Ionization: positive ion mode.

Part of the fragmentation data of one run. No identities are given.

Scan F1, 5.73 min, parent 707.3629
data <- data.frame(moz = c(184.070, 227.125, 265.165, 437.235, 587.417, 588.416, 606.424, 607.433, 627.460, 704.453, 704.511, 705.440, 705.484, 707.361),
  relInt = c(2, 3, 3, 2, 9, 3, 3, 4, 6, 2, 7, 3, 3, 100))

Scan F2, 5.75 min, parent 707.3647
data <- data.frame(moz = c(133.087, 177.112, 257.248, 385.172, 587.412, 588.415, 605.423, 606.421, 627.472, 628.462, 703.428, 704.395, 704.507, 707.363),
  relInt = c(4, 3, 2, 2, 15, 4, 4, 5, 6, 3, 2, 3, 3, 100))

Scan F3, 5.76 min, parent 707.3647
data <- data.frame(moz = c(133.083, 194.131, 214.147, 221.141, 227.126, 587.414, 588.408, 589.411, 606.423, 607.435, 703.940, 704.429, 705.425, 707.362),
  relInt = c(2, 2, 2, 2, 2, 15, 4, 2, 4, 4, 2, 2, 2, 100))

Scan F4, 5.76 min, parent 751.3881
data <- data.frame(moz = c(325.328, 411.268, 631.442, 632.445, 650.399, 650.448, 651.458, 671.484, 697.911, 737.393, 748.442, 749.391, 749.449, 751.390),
  relInt = c(4, 3, 6, 7, 2, 7, 3, 3, 2, 2, 3, 3, 4, 100))

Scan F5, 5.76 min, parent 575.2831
data <- data.frame(moz = c(133.086, 217.110, 257.242, 283.177, 313.278, 405.242, 455.344, 456.330, 495.390, 496.394, 497.405, 573.273, 573.416, 575.285),
  relInt = c(4, 3, 4, 2, 3, 3, 7, 3, 14, 3, 3, 4, 4, 100))

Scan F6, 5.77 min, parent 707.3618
data <- data.frame(moz = c(133.087, 177.106, 184.070, 239.079, 283.106, 283.178, 325.316, 421.282, 587.412, 588.417, 605.420, 627.481, 705.412, 707.362),
  relInt = c(2, 2, 2, 2, 2, 1, 2, 2, 9, 2, 2, 2, 2, 100))

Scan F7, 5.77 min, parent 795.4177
data <- data.frame(moz = c(109.105, 125.095, 133.086, 325.321, 326.323, 399.232, 675.465, 676.461, 693.475, 694.471, 695.475, 757.457, 791.415, 795.412),
  relInt = c(3, 3, 4, 18, 3, 3, 9, 3, 6, 11, 5, 3, 4, 100))

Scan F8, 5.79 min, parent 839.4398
data <- data.frame(moz = c(184.070, 239.096, 286.301, 325.321, 326.326, 517.377, 525.241, 719.490, 738.495, 739.511, 835.529, 837.432, 837.515, 839.443),
  relInt = c(5, 7, 5, 31, 5, 5, 8, 12, 15, 5, 7, 8, 10, 100))

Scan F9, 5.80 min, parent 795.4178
data <- data.frame(moz = c(89.061, 227.127, 325.316, 453.288, 469.259, 531.254, 675.467, 694.492, 695.497, 715.517, 793.406, 793.492, 793.533, 795.415),
  relInt = c(3, 4, 10, 3, 3, 4, 8, 8, 4, 4, 4, 4, 4, 100))

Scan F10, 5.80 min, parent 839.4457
data <- data.frame(moz = c(265.138, 325.322, 326.321, 365.184, 471.311, 533.266, 719.496, 720.490, 737.495, 738.494, 739.517, 835.429, 837.473, 839.441),
  relInt = c(6, 32, 13, 6, 5, 5, 9, 7, 10, 15, 13, 5, 7, 100))

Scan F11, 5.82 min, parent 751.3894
data <- data.frame(moz = c(133.085, 325.320, 326.318, 631.441, 632.439, 650.452, 651.454, 652.438, 671.502, 747.457, 748.455, 749.418, 749.514, 751.388),
  relInt = c(2, 3, 2, 8, 3, 5, 3, 2, 4, 2, 2, 3, 2, 100))

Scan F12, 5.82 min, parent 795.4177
data <- data.frame(moz = c(183.093, 227.130, 323.354, 325.320, 326.333, 675.456, 694.481, 694.533, 695.482, 715.510, 791.379, 792.495, 793.440, 795.412),
  relInt = c(4, 3, 3, 12, 4, 8, 10, 3, 5, 7, 3, 3, 5, 100))

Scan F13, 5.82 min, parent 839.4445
data <- data.frame(moz = c(213.111, 325.320, 326.328, 397.190, 719.482, 720.493, 737.495, 738.506, 739.530, 759.538, 760.554, 835.516, 837.536, 839.440),
  relInt = c(4, 14, 9, 3, 7, 4, 6, 12, 4, 4, 3, 4, 5, 100))

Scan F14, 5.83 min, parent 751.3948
data <- data.frame(moz = c(265.148, 325.322, 385.190, 631.441, 632.421, 649.451, 650.453, 652.452, 747.425, 747.958, 748.448, 749.437, 749.493, 751.389),
  relInt = c(3, 4, 2, 12, 2, 2, 5, 2, 3, 3, 4, 6, 3, 100))

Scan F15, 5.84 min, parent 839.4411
data <- data.frame(moz = c(325.323, 326.321, 433.193, 531.265, 719.490, 738.506, 739.514, 739.550, 742.736, 836.026, 836.514, 837.450, 837.532, 839.442),
  relInt = c(24, 3, 3, 5, 7, 8, 4, 3, 4, 3, 3, 5, 4, 100))

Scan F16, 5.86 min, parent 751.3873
data <- data.frame(moz = c(89.051, 211.091, 325.322, 631.443, 632.441, 649.456, 650.450, 651.451, 671.489, 672.494, 747.436, 748.455, 749.454, 751.390),
  relInt = c(1, 1, 4, 8, 3, 2, 5, 4, 3, 3, 2, 2, 5, 100))

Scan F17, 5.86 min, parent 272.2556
data <- data.frame(moz = c(95.083, 109.099, 117.055, 119.090, 133.101, 217.194, 218.208, 225.219, 235.204, 254.244, 254.273, 255.204, 256.253, 272.258),
  relInt = c(15, 15, 5, 12, 7, 9, 11, 7, 6, 11, 6, 7, 10, 100))

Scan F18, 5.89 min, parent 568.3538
data <- data.frame(moz = c(89.058, 177.112, 210.113, 227.121, 272.257, 294.238, 295.222, 307.262, 308.264, 548.353, 565.299, 565.332, 566.392, 568.352),
  relInt = c(6, 9, 10, 5, 6, 5, 5, 35, 11, 5, 7, 9, 9, 100))

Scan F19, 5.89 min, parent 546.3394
data <- data.frame(moz = c(95.084, 123.118, 125.100, 133.083, 227.123, 232.132, 245.065, 272.258, 307.262, 308.262, 543.334, 543.831, 544.331, 546.339),
  relInt = c(7, 5, 6, 9, 9, 7, 6, 14, 42, 6, 13, 8, 8, 100))

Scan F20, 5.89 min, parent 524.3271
data <- data.frame(moz = c(113.068, 133.091, 168.072, 177.111, 207.052, 207.099, 221.139, 307.262, 308.266, 373.715, 503.248, 521.335, 521.819, 524.325),
  relInt = c(4, 4, 4, 9, 4, 6, 4, 25, 11, 4, 4, 7, 6, 100))

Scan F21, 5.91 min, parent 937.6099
data <- data.frame(moz = c(199.139, 307.255, 307.364, 325.316, 485.284, 599.117, 639.374, 823.507, 916.659, 933.574, 933.664, 934.657, 935.536, 937.606),
  relInt = c(1, 2, 1, 3, 1, 2, 1, 2, 1, 1, 4, 3, 1, 100))

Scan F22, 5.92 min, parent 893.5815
data <- data.frame(moz = c(209.113, 308.262, 325.320, 326.327, 595.363, 779.480, 868.321, 889.547, 889.636, 890.631, 891.491, 891.531, 891.644, 893.581),
  relInt = c(1, 1, 3, 1, 1, 1, 1, 1, 3, 2, 1, 1, 1, 100))

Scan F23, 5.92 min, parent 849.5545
data <- data.frame(moz = c(147.079, 307.277, 325.321, 326.320, 735.460, 811.562, 845.602, 846.441, 846.493, 846.546, 846.621, 847.437, 847.514, 849.554),
  relInt = c(1, 1, 3, 2, 1, 1, 4, 2, 2, 1, 1, 1, 2, 100))

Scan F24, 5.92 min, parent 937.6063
data <- data.frame(moz = c(133.085, 307.266, 308.264, 325.320, 393.323, 393.360, 732.907, 789.332, 823.508, 933.512, 933.651, 935.511, 935.626, 937.607),
  relInt = c(2, 2, 2, 4, 1, 1, 1, 1, 3, 1, 3, 1, 2, 100))

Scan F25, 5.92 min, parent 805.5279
data <- data.frame(moz = c(133.085, 140.114, 325.319, 397.165, 434.196, 507.286, 636.424, 691.416, 707.500, 710.288, 801.469, 801.579, 803.506, 805.529),
  relInt = c(2, 1, 6, 1, 2, 1, 1, 2, 1, 1, 2, 3, 1, 100))

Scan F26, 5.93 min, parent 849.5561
data <- data.frame(moz = c(165.089, 308.266, 325.323, 326.322, 551.298, 735.441, 751.521, 845.499, 845.602, 846.561, 846.590, 847.510, 847.643, 849.554),
  relInt = c(1, 1, 7, 1, 1, 3, 1, 2, 3, 1, 2, 2, 1, 100))

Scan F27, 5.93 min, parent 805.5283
data <- data.frame(moz = c(83.086, 307.260, 308.260, 325.320, 368.274, 419.249, 433.186, 435.199, 507.279, 609.399, 677.438, 691.421, 802.506, 805.528),
  relInt = c(2, 2, 1, 4, 2, 1, 4, 1, 2, 1, 1, 2, 1, 100))

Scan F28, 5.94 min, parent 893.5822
data <- data.frame(moz = c(133.084, 307.267, 325.324, 386.172, 555.270, 595.331, 710.436, 710.959, 779.485, 780.476, 889.624, 890.631, 891.565, 893.581),
  relInt = c(1, 2, 2, 2, 1, 2, 2, 1, 1, 1, 2, 1, 1, 100))

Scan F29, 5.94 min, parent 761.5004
data <- data.frame(moz = c(89.059, 168.105, 214.231, 234.079, 325.316, 326.338, 385.189, 433.194, 459.273, 741.389, 757.479, 759.402, 759.458, 761.503),
  relInt = c(3, 2, 2, 2, 8, 5, 2, 3, 3, 2, 4, 2, 3, 100))

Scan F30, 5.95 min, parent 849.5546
data <- data.frame(moz = c(307.268, 318.209, 325.321, 326.326, 735.450, 751.522, 833.500, 845.507, 845.603, 846.599, 847.499, 847.604, 847.645, 849.554),
  relInt = c(2, 1, 7, 2, 3, 1, 1, 2, 2, 2, 2, 1, 1, 100))

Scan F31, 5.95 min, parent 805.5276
data <- data.frame(moz = c(184.070, 283.160, 325.315, 326.325, 379.160, 415.186, 433.191, 691.414, 801.483, 801.569, 802.506, 803.425, 803.466, 805.528),
  relInt = c(2, 2, 3, 3, 2, 2, 3, 3, 2, 2, 2, 2, 3, 100))

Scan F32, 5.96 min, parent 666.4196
data <- data.frame(moz = c(89.058, 124.079, 133.085, 177.113, 221.142, 243.147, 552.990, 571.833, 655.924, 663.336, 663.406, 663.941, 664.436, 666.417),
  relInt = c(6, 7, 11, 9, 7, 6, 5, 5, 7, 7, 15, 21, 18, 100))

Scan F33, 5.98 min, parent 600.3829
data <- data.frame(moz = c(89.058, 133.088, 177.110, 199.125, 221.140, 232.132, 265.164, 276.153, 589.890, 597.367, 597.893, 598.385, 598.702, 600.376),
  relInt = c(4, 4, 10, 5, 11, 4, 4, 4, 4, 8, 10, 17, 3, 100))

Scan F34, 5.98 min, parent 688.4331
data <- data.frame(moz = c(85.098, 133.088, 177.110, 199.126, 227.199, 254.141, 276.151, 325.319, 485.294, 677.937, 685.426, 685.959, 686.455, 688.431),
  relInt = c(4, 16, 11, 7, 6, 4, 5, 6, 5, 6, 10, 13, 21, 100))

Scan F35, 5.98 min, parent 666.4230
data <- data.frame(moz = c(133.085, 144.078, 199.123, 221.140, 243.153, 257.244, 265.163, 633.429, 655.436, 655.921, 663.421, 663.940, 664.438, 666.416),
  relInt = c(15, 7, 6, 9, 11, 5, 9, 5, 6, 5, 14, 23, 19, 100))

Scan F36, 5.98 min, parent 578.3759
data <- data.frame(moz = c(89.058, 90.063, 133.087, 151.119, 177.111, 199.122, 221.139, 243.151, 254.142, 287.172, 567.369, 575.355, 575.893, 576.387),
  relInt = c(63, 31, 73, 29, 100, 41, 40, 61, 46, 34, 35, 91, 78, 82))

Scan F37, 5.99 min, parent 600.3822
data <- data.frame(moz = c(89.059, 131.072, 133.085, 177.112, 188.102, 221.139, 243.148, 265.165, 589.898, 597.365, 597.898, 598.400, 598.691, 600.377),
  relInt = c(5, 3, 13, 8, 3, 9, 4, 3, 4, 8, 15, 9, 6, 100))

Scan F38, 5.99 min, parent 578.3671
data <- data.frame(moz = c(89.058, 113.133, 117.090, 133.087, 177.112, 199.126, 210.113, 221.141, 243.151, 567.376, 575.369, 575.888, 576.368, 578.364),
  relInt = c(8, 4, 4, 7, 4, 4, 3, 4, 3, 4, 7, 8, 4, 100))

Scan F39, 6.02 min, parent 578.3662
data <- data.frame(moz = c(89.060, 133.085, 177.112, 188.101, 199.124, 221.141, 227.198, 232.128, 243.152, 483.276, 575.358, 575.888, 576.386, 578.364),
  relInt = c(5, 12, 7, 5, 5, 7, 3, 4, 6, 3, 8, 12, 7, 100))

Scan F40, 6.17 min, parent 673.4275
data <- data.frame(moz = c(85.099, 89.060, 133.085, 161.119, 177.114, 199.124, 221.141, 243.148, 309.190, 662.413, 670.402, 670.945, 671.435, 673.426),
  relInt = c(4, 3, 11, 2, 7, 2, 8, 5, 3, 2, 3, 22, 15, 100))

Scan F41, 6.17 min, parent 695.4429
data <- data.frame(moz = c(85.103, 87.043, 89.059, 133.084, 144.073, 177.110, 199.122, 265.167, 367.265, 684.947, 692.426, 692.961, 693.469, 695.438),
  relInt = c(4, 3, 5, 9, 3, 9, 3, 3, 3, 4, 4, 24, 59, 100))

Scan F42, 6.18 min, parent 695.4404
data <- data.frame(moz = c(89.059, 131.071, 133.084, 177.113, 199.124, 221.140, 279.208, 684.446, 684.948, 692.428, 692.957, 693.470, 693.762, 695.438),
  relInt = c(10, 2, 8, 6, 2, 2, 2, 3, 3, 4, 22, 54, 2, 100))

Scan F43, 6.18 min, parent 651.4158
data <- data.frame(moz = c(89.058, 133.084, 146.092, 177.113, 199.122, 221.139, 243.149, 265.162, 640.420, 647.740, 648.401, 648.935, 649.451, 651.413),
  relInt = c(3, 7, 4, 10, 4, 7, 2, 2, 3, 3, 8, 14, 37, 100))

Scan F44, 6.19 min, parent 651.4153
data <- data.frame(moz = c(89.059, 133.085, 155.097, 177.111, 199.125, 221.138, 243.154, 265.161, 640.425, 640.921, 648.403, 648.935, 649.445, 651.410),
  relInt = c(5, 10, 2, 11, 2, 7, 4, 3, 5, 3, 6, 23, 30, 100))

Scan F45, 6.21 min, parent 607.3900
data <- data.frame(moz = c(85.102, 89.058, 99.114, 133.084, 155.099, 177.110, 199.126, 221.137, 243.149, 596.395, 604.375, 604.909, 605.416, 607.385),
  relInt = c(2, 8, 2, 10, 2, 9, 3, 5, 2, 2, 6, 8, 17, 100))

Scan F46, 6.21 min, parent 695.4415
data <- data.frame(moz = c(87.043, 89.059, 133.085, 155.095, 166.086, 177.109, 199.125, 221.138, 243.151, 684.438, 692.428, 692.962, 693.470, 695.437),
  relInt = c(3, 4, 7, 2, 2, 5, 3, 4, 3, 2, 5, 18, 31, 100))

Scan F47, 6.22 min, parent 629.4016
data <- data.frame(moz = c(89.058, 113.131, 133.084, 155.097, 177.111, 199.125, 221.137, 243.149, 618.410, 618.913, 626.387, 626.918, 627.414, 629.398),
  relInt = c(7, 2, 11, 2, 9, 3, 7, 3, 4, 3, 5, 14, 12, 100))

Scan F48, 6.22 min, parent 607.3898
data <- data.frame(moz = c(85.100, 89.057, 99.117, 133.084, 177.111, 199.125, 221.138, 254.135, 596.392, 596.895, 604.379, 604.898, 605.417, 607.385),
  relInt = c(2, 7, 2, 7, 10, 4, 5, 2, 3, 3, 7, 10, 19, 100))

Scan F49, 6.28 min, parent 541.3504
data <- data.frame(moz = c(85.100, 89.059, 113.131, 133.085, 155.097, 177.111, 221.139, 265.159, 530.355, 530.859, 538.336, 538.863, 539.351, 541.346),
  relInt = c(4, 12, 3, 12, 3, 9, 7, 2, 4, 3, 7, 6, 5, 100))

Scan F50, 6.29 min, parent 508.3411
data <- data.frame(moz = c(85.100, 89.059, 99.113, 113.131, 133.085, 144.075, 166.090, 177.112, 188.105, 210.116, 289.164, 298.169, 301.220, 378.343),
  relInt = c(35, 88, 21, 20, 100, 47, 30, 44, 38, 28, 25, 20, 35, 21))

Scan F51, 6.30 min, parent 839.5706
data <- data.frame(moz = c(89.059, 232.135, 323.273, 393.309, 471.231, 538.838, 835.642, 836.505, 836.636, 837.548, 839.570),
  relInt = c(1, 1, 1, 1, 1, 1, 1, 1, 1, 5, 100))

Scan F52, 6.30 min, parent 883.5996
data <- data.frame(moz = c(89.060, 133.084, 393.317, 509.245, 515.265, 879.595, 879.651, 880.661, 881.581, 881.661, 883.596),
  relInt = c(1, 2, 1, 2, 1, 1, 1, 1, 3, 1, 100))

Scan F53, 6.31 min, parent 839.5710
data <- data.frame(moz = c(259.157, 835.479, 835.564, 835.617, 836.624, 837.552, 839.569),
  relInt = c(1, 1, 1, 3, 1, 3, 100))

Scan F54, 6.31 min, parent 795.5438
data <- data.frame(moz = c(89.063, 133.085, 407.320, 791.599, 792.540, 792.595, 793.420, 793.530, 795.544),
  relInt = c(1, 1, 1, 2, 1, 1, 1, 5, 100))

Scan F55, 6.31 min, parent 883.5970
data <- data.frame(moz = c(99.120, 283.277, 879.641, 880.638, 881.540, 881.588, 883.596),
  relInt = c(1, 1, 2, 1, 1, 2, 100))

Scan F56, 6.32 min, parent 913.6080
data <- data.frame(moz = c(89.058, 133.087, 909.652, 910.665, 911.540, 913.607),
  relInt = c(1, 1, 3, 1, 1, 100))

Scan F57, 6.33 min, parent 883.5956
data <- data.frame(moz = c(503.357, 509.257, 879.643, 880.648, 881.572, 883.595),
  relInt = c(1, 1, 1, 1, 1, 100))

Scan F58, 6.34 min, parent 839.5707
data <- data.frame(moz = c(835.618, 836.624, 837.548, 839.570),
  relInt = c(1, 1, 1, 100))

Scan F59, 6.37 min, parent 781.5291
data <- data.frame(moz = c(777.572, 781.529),
  relInt = c(1, 100))

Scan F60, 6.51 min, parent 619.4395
data <- data.frame(moz = c(540.008, 619.440),
  relInt = c(1, 100))
